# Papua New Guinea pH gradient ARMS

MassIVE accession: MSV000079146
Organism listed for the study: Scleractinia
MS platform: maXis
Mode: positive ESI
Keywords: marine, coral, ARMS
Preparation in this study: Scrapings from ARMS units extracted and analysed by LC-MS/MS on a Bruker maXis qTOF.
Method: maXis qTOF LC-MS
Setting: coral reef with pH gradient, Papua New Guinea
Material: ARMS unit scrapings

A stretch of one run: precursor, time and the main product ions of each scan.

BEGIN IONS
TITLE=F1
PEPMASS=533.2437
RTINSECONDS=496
533.251 100
517.406 15
516.246 21
515.245 87
514.406 43
482.565 11
477.222 11
476.218 12
473.301 16
467.311 12
428.391 13
294.921 11
268.926 11
264.937 12
263.134 13
262.918 19
244.981 11
200.954 11
181.047 11
165.034 11
158.957 12
126.037 11
END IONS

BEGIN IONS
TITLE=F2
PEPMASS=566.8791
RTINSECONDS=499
565.286 14
564.438 21
527.337 100
509.363 15
505.445 14
499.152 24
497.361 18
490.355 14
433.190 14
431.172 28
430.918 26
411.167 16
404.920 21
362.927 39
307.259 14
301.212 19
288.909 17
283.190 19
226.950 30
158.972 17
105.109 21
104.104 25
END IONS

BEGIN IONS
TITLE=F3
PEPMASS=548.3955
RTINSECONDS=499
532.389 9
531.390 12
530.397 20
521.241 8
475.358 8
474.371 27
396.403 9
395.400 32
394.398 62
378.402 17
377.437 9
377.396 36
376.394 100
375.823 8
366.102 11
329.204 8
258.894 8
236.238 10
155.010 22
123.116 8
109.101 8
98.981 17
END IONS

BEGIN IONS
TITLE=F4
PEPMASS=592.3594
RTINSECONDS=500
592.364 100
589.429 12
589.246 25
550.329 12
549.331 11
533.322 11
532.318 14
531.316 74
485.349 11
462.877 12
301.213 18
279.209 11
275.199 13
249.182 11
249.144 11
248.943 11
243.947 13
220.945 10
184.072 12
167.980 30
158.964 14
104.106 23
END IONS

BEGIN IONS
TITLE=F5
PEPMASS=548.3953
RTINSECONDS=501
530.393 15
521.258 7
503.249 7
488.291 6
475.375 7
474.370 17
395.413 23
394.404 43
378.399 21
377.395 47
377.183 7
376.394 100
344.212 6
278.288 8
266.276 6
262.930 8
232.123 8
198.057 10
155.010 20
124.998 6
104.108 7
95.083 6
END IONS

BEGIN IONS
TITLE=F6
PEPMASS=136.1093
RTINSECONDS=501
136.112 22
134.096 13
122.094 14
121.088 100
120.082 24
119.075 23
106.065 14
95.087 19
END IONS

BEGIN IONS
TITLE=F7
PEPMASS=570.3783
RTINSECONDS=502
570.378 20
567.471 10
528.354 26
527.349 100
527.289 12
527.106 14
525.321 11
490.353 11
485.368 15
449.390 11
448.392 10
418.310 10
301.220 13
294.942 12
235.099 14
228.963 17
226.950 13
186.076 14
178.004 13
176.990 55
145.995 13
104.106 18
END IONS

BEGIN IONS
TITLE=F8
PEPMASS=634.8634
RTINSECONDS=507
631.447 12
585.225 15
551.116 15
548.838 14
495.864 14
450.895 13
430.947 19
430.917 20
362.928 43
350.907 14
339.225 16
327.229 12
295.797 15
294.945 20
292.987 13
289.153 12
242.173 12
235.136 14
226.950 100
214.045 12
158.963 13
106.048 13
END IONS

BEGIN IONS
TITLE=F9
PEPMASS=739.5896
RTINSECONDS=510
736.464 8
692.326 8
650.874 7
644.846 7
563.364 7
534.871 8
472.909 8
464.893 9
383.309 9
382.301 30
381.296 100
378.244 9
330.913 8
323.138 10
313.138 11
304.208 8
296.907 7
294.939 10
262.923 10
226.951 11
194.934 7
110.108 7
END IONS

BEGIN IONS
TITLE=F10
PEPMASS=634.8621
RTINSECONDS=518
632.441 13
632.401 12
573.334 11
526.995 14
498.898 11
483.246 12
449.449 13
449.412 27
408.202 13
294.941 11
294.873 11
242.941 12
227.962 11
226.952 100
226.883 15
200.942 16
184.107 12
184.077 14
158.965 12
145.098 13
133.100 13
132.000 14
END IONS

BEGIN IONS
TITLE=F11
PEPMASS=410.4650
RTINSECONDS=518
410.470 100
408.339 9
407.800 5
332.175 14
313.144 9
301.146 10
299.157 8
279.149 8
255.179 10
252.140 13
243.938 8
242.284 11
227.054 10
216.053 17
203.081 16
187.222 14
173.089 15
107.081 14
END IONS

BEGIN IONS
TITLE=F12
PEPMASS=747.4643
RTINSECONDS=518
702.351 12
570.849 9
554.258 10
544.318 7
535.292 8
472.905 9
447.919 8
410.465 9
404.915 11
401.356 7
387.259 13
386.236 35
385.232 100
385.159 9
336.932 23
303.159 8
274.879 9
226.949 7
216.931 9
201.103 8
200.953 25
158.965 9
END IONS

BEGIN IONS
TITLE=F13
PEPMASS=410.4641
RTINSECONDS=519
369.256 70
339.346 54
327.226 46
321.159 53
301.220 62
271.220 51
269.306 62
225.173 100
198.143 76
187.011 45
159.021 55
135.001 78
109.097 81
105.069 84
END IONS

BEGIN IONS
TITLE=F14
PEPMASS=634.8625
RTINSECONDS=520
633.326 15
473.282 12
462.401 11
450.406 17
414.862 12
410.484 11
383.223 14
362.937 19
358.302 16
352.909 10
333.291 11
331.332 10
295.883 11
294.939 11
275.161 10
263.127 11
227.953 11
226.953 100
192.925 13
185.081 13
184.078 25
158.967 14
END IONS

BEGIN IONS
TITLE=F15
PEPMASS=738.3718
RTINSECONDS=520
738.381 100
728.833 17
702.956 16
632.184 15
548.256 16
514.888 20
478.827 17
440.923 14
385.232 15
381.292 15
380.939 15
378.922 14
364.940 18
362.925 30
334.215 20
330.909 23
327.907 16
326.895 14
311.928 17
226.953 19
184.075 18
158.963 17
END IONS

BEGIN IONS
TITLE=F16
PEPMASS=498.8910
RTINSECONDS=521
497.239 8
497.195 13
386.224 10
385.247 24
363.178 10
362.912 14
344.971 17
330.908 8
315.916 20
298.941 26
267.125 8
262.927 11
253.037 13
236.132 12
233.111 18
230.034 18
226.951 42
195.978 12
166.102 13
160.987 14
158.966 100
91.061 10
END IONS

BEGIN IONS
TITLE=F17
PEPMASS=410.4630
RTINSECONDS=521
407.819 33
389.222 55
335.034 32
318.067 72
249.142 67
246.010 47
243.293 52
237.075 87
202.133 57
198.132 87
185.886 70
158.183 52
147.076 88
141.987 60
140.960 100
109.102 98
END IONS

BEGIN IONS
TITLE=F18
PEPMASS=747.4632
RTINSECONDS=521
714.842 8
660.819 10
614.452 11
610.397 8
540.895 8
515.940 8
485.180 8
472.953 10
472.901 10
438.878 8
404.922 8
387.244 16
386.240 56
385.237 100
384.193 11
372.929 9
336.930 26
317.227 10
316.107 9
226.950 16
200.953 22
158.967 13
END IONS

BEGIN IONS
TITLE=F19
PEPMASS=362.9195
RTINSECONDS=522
361.241 8
361.211 15
348.172 16
319.161 7
318.177 14
307.218 11
303.220 6
279.283 9
271.082 11
266.231 18
227.091 12
226.945 36
219.101 11
159.963 13
158.964 100
151.034 8
150.023 24
149.176 9
149.025 27
END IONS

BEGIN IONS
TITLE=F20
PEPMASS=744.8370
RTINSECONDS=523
635.039 17
607.366 12
578.849 15
536.856 12
404.914 15
388.829 12
386.241 13
385.318 13
385.235 100
336.925 27
300.888 12
294.939 14
265.956 13
244.953 12
243.942 17
226.957 14
201.954 13
200.955 36
164.919 14
158.965 12
155.090 12
138.066 16
END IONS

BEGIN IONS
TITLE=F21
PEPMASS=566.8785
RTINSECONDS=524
564.431 9
483.357 13
453.243 9
377.272 11
365.247 11
351.776 9
295.027 11
289.157 12
232.094 9
228.951 11
227.954 13
227.000 14
226.951 100
210.124 12
209.078 9
208.943 12
205.126 9
205.046 10
195.118 11
181.119 11
158.961 39
77.984 13
END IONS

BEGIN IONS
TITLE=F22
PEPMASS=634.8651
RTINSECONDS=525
632.462 25
630.682 8
549.341 8
449.387 7
430.935 9
416.078 9
336.915 8
302.973 10
297.243 12
294.936 9
275.077 8
242.105 8
238.919 10
229.912 8
227.952 10
226.951 100
200.954 9
185.072 9
184.073 55
173.084 9
158.963 18
104.106 7
END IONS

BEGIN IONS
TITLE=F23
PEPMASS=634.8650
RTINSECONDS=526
633.162 9
632.480 10
588.439 7
526.844 6
450.412 6
430.928 7
425.212 7
362.931 9
342.254 8
325.269 7
301.222 9
294.951 8
294.927 7
288.922 7
231.018 8
227.954 6
226.953 100
185.069 8
184.072 11
158.965 26
133.107 6
104.109 7
END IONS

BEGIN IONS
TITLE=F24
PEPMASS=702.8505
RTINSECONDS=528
699.943 12
683.434 7
605.340 9
520.518 8
479.203 8
470.387 8
430.905 14
422.880 8
420.877 9
393.287 10
391.284 10
372.896 9
365.851 11
362.922 22
347.180 12
296.886 8
294.938 25
271.117 15
226.951 100
218.923 10
158.963 8
137.125 9
END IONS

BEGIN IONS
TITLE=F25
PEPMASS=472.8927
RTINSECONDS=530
471.335 13
471.278 16
470.346 14
458.432 11
453.985 15
435.290 13
435.203 12
415.356 15
412.255 14
403.221 19
363.265 16
353.263 16
336.948 16
316.167 12
292.939 17
238.963 11
202.954 20
200.953 100
176.116 16
174.948 15
135.001 11
128.142 16
END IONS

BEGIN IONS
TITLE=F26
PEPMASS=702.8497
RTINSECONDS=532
701.323 14
567.907 16
498.917 14
431.917 16
430.913 23
399.230 14
385.219 15
382.314 12
381.288 12
378.297 12
363.947 16
362.929 23
321.158 13
305.128 14
294.930 14
288.921 13
259.167 12
229.985 15
228.957 14
226.950 100
175.955 15
171.147 16
END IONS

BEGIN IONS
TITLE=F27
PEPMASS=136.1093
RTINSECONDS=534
136.113 63
134.095 29
124.074 15
123.094 12
123.069 21
122.079 21
121.955 14
121.089 100
120.081 70
119.068 21
117.055 12
115.048 6
108.079 16
107.067 11
107.007 12
106.077 15
106.060 36
105.060 8
103.049 13
93.072 12
91.053 16
90.876 11
END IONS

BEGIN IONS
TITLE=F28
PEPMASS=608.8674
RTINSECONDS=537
607.304 26
606.425 22
538.208 12
472.913 15
430.916 13
381.190 12
378.928 11
337.935 12
336.929 35
329.233 12
277.177 11
269.955 13
268.941 12
265.964 14
253.149 16
226.956 20
226.197 12
221.146 17
200.954 100
184.072 16
175.988 17
52.017 20
END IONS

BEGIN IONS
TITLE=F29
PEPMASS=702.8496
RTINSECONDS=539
700.350 6
672.871 8
575.193 7
498.901 5
465.225 8
440.886 8
404.923 5
403.210 7
399.244 6
377.324 7
371.160 6
368.870 5
362.927 30
336.931 5
329.240 19
294.937 18
231.052 6
229.193 7
226.953 100
200.957 6
190.921 7
158.966 15
END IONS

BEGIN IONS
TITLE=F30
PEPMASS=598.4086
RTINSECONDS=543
598.417 56
557.377 21
556.382 60
555.378 100
537.377 24
521.332 24
475.389 15
368.905 14
355.253 14
349.187 15
329.242 26
301.137 17
268.944 16
226.952 66
200.955 15
194.982 18
176.994 45
153.089 15
146.997 15
145.993 15
127.112 16
120.963 15
END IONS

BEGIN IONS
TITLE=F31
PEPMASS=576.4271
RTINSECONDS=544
573.423 10
559.434 11
558.417 15
503.386 17
502.398 21
485.191 10
480.866 10
442.184 11
423.437 23
422.435 65
417.402 11
405.428 33
404.420 100
280.201 10
266.279 11
263.216 10
226.951 15
200.949 15
170.018 12
155.017 10
135.001 11
124.012 11
END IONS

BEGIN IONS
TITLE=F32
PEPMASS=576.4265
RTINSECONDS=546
574.828 16
558.413 18
533.250 15
516.300 16
502.407 25
422.434 60
405.427 39
404.468 16
404.420 100
340.908 18
321.322 19
236.927 20
235.138 18
234.906 15
207.091 15
200.956 17
164.921 16
158.966 20
155.012 36
142.027 29
133.095 19
124.998 16
END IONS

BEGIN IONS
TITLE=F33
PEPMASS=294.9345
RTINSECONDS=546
293.146 21
235.135 14
227.957 16
226.951 18
181.081 12
161.160 14
159.965 5
158.963 100
140.964 18
117.953 16
90.976 24
END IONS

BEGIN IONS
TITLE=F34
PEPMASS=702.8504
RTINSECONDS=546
585.248 12
459.309 10
431.077 9
430.913 32
378.932 9
362.922 64
345.243 11
341.184 13
338.945 9
336.926 9
305.180 9
303.215 10
295.937 11
294.939 13
290.939 11
287.119 10
287.021 9
277.217 12
227.954 10
226.953 100
163.071 10
158.962 13
END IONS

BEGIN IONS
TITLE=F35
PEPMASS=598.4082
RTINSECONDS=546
580.414 10
558.384 11
557.390 15
556.375 19
555.454 9
555.378 100
537.364 11
537.002 10
533.374 10
429.326 11
352.914 9
329.243 9
320.862 9
258.923 10
226.952 18
200.954 9
200.136 10
195.005 12
176.993 32
158.982 9
123.941 10
120.970 12
END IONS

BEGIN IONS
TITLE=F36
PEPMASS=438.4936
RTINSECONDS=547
435.790 31
383.237 36
329.258 38
322.136 40
311.235 68
309.125 38
301.205 80
292.169 62
288.148 35
287.136 61
270.317 37
269.308 51
268.296 29
250.793 35
249.725 38
243.941 50
242.278 45
232.093 31
214.249 51
186.216 100
184.204 51
174.958 41
END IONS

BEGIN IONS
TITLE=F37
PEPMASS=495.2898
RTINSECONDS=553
493.786 29
493.300 14
438.305 16
438.180 22
391.222 23
382.376 14
361.335 27
339.198 28
325.194 18
317.094 25
297.136 25
288.324 23
286.310 11
248.209 24
227.240 16
226.971 31
226.950 84
225.142 21
200.957 38
158.962 100
END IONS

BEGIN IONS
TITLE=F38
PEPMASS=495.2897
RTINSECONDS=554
493.243 7
491.097 11
452.316 21
434.377 17
407.348 12
359.160 16
352.908 7
336.802 12
302.122 20
289.908 24
253.106 17
228.906 12
226.954 70
220.943 12
216.932 11
213.141 8
200.948 26
197.155 20
174.958 15
161.062 11
158.964 100
119.080 14
END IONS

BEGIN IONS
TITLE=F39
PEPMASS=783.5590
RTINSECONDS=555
646.463 7
644.840 7
514.903 8
507.821 8
446.918 12
432.272 9
430.918 7
414.265 19
413.268 50
411.261 9
398.829 8
394.296 28
393.295 100
381.307 10
362.914 8
305.208 8
299.109 7
284.139 7
265.965 8
247.085 8
242.923 7
226.950 7
END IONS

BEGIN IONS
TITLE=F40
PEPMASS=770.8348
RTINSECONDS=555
613.123 9
509.297 8
508.112 11
430.916 24
413.290 10
403.345 9
397.288 8
393.296 20
381.295 12
378.901 8
363.920 7
362.927 80
361.885 9
360.328 9
336.934 8
326.264 8
296.156 12
294.936 18
227.949 10
226.953 100
225.934 11
158.961 10
END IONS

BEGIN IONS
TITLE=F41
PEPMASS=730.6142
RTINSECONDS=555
686.229 24
541.903 8
488.899 8
456.835 8
447.908 7
434.340 8
430.914 9
395.295 9
394.302 36
393.298 100
366.934 8
341.265 8
336.919 17
320.877 10
304.920 8
302.991 12
261.135 8
260.922 8
226.950 28
172.117 8
158.962 20
128.146 9
END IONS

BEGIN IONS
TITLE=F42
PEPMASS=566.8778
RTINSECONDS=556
564.470 8
523.404 8
497.302 7
437.895 6
366.966 6
363.918 9
360.872 9
295.932 7
294.851 8
239.124 6
233.118 7
230.932 8
228.950 7
227.948 17
226.951 100
194.120 7
173.088 8
171.120 8
158.963 46
119.083 7
104.106 9
90.973 9
END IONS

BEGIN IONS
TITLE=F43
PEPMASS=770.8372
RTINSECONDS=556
661.325 10
637.268 11
566.888 11
546.887 10
519.173 15
499.399 10
469.355 9
431.913 13
430.908 42
415.248 10
413.257 9
403.191 13
401.211 13
362.923 42
325.214 9
228.959 10
227.951 10
226.948 100
221.113 9
202.867 14
158.963 20
150.125 9
END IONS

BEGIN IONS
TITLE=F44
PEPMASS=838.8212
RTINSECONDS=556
774.344 13
701.980 21
682.839 14
666.828 16
635.907 23
634.901 20
566.899 20
498.959 14
498.906 28
472.888 19
431.910 23
430.914 93
364.933 14
363.926 13
362.923 88
353.912 13
336.939 19
301.187 15
226.950 100
218.108 13
173.080 14
159.964 15
END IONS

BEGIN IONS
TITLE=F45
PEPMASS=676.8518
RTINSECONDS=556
674.549 11
582.870 15
499.879 11
462.901 13
438.496 11
432.854 12
430.918 9
420.402 10
404.915 21
393.287 10
336.926 65
315.147 10
311.934 12
294.935 11
267.979 13
265.958 9
226.946 21
218.105 12
200.949 100
173.072 11
158.963 12
116.054 10
END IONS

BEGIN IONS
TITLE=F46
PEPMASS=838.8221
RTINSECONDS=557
838.812 14
634.869 20
566.891 30
540.377 14
532.834 14
505.287 13
504.839 13
498.899 14
461.314 17
448.912 15
431.905 17
430.914 100
413.267 14
364.936 13
362.926 36
294.940 23
270.972 13
227.954 16
226.949 53
173.075 14
158.960 46
137.059 15
END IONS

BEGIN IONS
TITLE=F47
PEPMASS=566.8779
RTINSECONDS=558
564.661 7
537.255 10
532.386 11
419.298 8
408.464 7
362.924 11
329.254 7
326.907 6
312.247 8
275.166 7
237.104 7
235.132 8
227.951 7
226.951 100
223.145 8
214.132 7
207.096 6
200.948 6
195.095 8
158.964 55
147.112 6
109.101 10
END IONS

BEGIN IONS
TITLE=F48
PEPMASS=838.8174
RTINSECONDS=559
786.852 10
653.240 9
635.879 9
634.870 13
566.886 9
550.857 10
499.903 10
498.894 17
467.336 10
439.872 9
438.196 9
430.977 11
430.912 100
381.283 13
363.927 16
362.923 45
356.388 9
295.950 9
294.943 15
226.952 36
221.119 13
158.963 17
END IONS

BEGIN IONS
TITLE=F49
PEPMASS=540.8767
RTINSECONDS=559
539.269 14
538.587 8
537.583 8
520.567 10
485.397 11
483.259 9
406.375 13
394.203 10
362.243 11
331.102 11
330.313 9
273.176 7
266.919 16
227.952 12
226.952 14
224.930 10
215.892 14
200.952 100
179.036 15
158.964 12
134.998 7
129.986 12
END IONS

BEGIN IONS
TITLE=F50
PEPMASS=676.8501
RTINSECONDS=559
591.342 15
582.895 12
582.189 15
577.373 14
557.251 13
472.904 16
448.956 13
405.918 13
405.834 13
394.310 14
394.207 12
388.871 12
379.327 12
373.939 12
362.922 23
338.927 11
337.935 16
336.926 66
307.144 12
265.965 16
200.951 100
129.988 14
END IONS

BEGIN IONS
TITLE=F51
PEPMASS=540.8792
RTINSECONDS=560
538.585 4
493.577 5
492.538 5
424.879 10
393.298 5
378.919 6
374.904 10
350.804 6
336.928 6
311.244 5
310.927 11
270.995 7
267.098 7
226.950 7
200.951 100
197.972 9
174.950 5
173.096 5
158.972 5
158.032 6
133.985 8
128.949 8
END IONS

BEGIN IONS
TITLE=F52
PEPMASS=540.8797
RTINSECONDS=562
539.360 12
539.281 10
538.595 9
521.584 10
497.351 12
410.275 8
405.332 10
399.026 9
365.222 9
353.197 9
336.918 9
309.131 9
299.180 11
294.940 14
264.262 10
243.946 10
242.060 10
226.952 9
200.949 100
158.969 12
154.054 12
136.006 13
END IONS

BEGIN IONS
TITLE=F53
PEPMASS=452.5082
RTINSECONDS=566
413.249 58
405.277 77
397.339 77
389.299 58
387.189 74
386.164 72
385.218 100
385.179 75
307.189 65
301.132 62
265.179 63
256.289 80
249.911 80
249.100 71
235.092 77
229.794 42
228.079 31
200.950 94
200.860 77
180.988 46
158.962 68
150.939 34
END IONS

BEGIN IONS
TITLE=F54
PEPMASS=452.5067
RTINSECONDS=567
449.332 54
413.274 58
393.146 65
391.278 37
386.176 62
385.180 100
383.350 52
372.179 18
351.246 35
318.148 29
301.154 20
290.909 36
263.126 45
243.286 55
242.287 43
231.046 33
229.276 49
200.947 91
90.979 41
END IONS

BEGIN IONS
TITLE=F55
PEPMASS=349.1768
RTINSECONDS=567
333.156 67
288.176 56
249.100 100
207.108 58
138.050 59
132.994 86
END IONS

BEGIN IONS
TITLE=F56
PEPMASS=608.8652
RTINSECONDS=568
606.422 7
503.345 7
476.872 6
469.366 6
460.252 7
337.939 7
336.928 31
335.259 7
277.184 7
270.982 9
266.965 8
265.144 13
249.164 9
241.084 7
227.979 10
226.953 8
200.952 100
135.001 7
129.998 8
106.950 7
95.122 10
90.981 8
END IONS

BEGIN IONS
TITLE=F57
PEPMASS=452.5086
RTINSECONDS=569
450.349 60
450.256 52
450.049 82
448.383 50
435.227 76
413.261 71
395.366 69
393.201 55
385.156 69
346.232 79
271.905 73
263.174 76
256.310 76
243.286 77
229.098 100
226.976 84
223.086 63
214.253 77
207.171 58
200.954 94
184.894 53
151.970 76
END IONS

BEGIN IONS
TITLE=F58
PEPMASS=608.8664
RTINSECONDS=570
606.423 9
605.394 7
525.726 9
514.890 8
395.916 8
338.938 7
336.920 10
333.162 9
313.948 8
306.886 8
282.310 8
255.233 7
249.156 8
227.000 10
226.950 37
218.959 9
201.951 8
200.990 8
200.952 100
197.973 9
176.988 9
157.191 8
END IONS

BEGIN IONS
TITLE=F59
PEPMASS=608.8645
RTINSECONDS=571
606.718 9
542.343 8
507.166 7
393.305 8
357.258 9
351.343 9
342.329 10
336.938 13
327.333 10
283.266 9
269.871 7
265.966 9
263.123 8
249.163 9
244.928 12
226.953 23
221.973 11
202.956 7
201.957 10
200.951 100
197.983 11
129.988 9
END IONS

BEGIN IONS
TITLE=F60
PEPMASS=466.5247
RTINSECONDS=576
464.769 25
462.245 17
446.343 22
399.215 27
391.160 20
380.426 25
347.916 22
312.157 40
279.156 29
270.316 25
265.044 22
262.926 40
243.293 32
242.291 24
240.272 27
226.958 49
215.247 25
161.136 22
158.966 100
END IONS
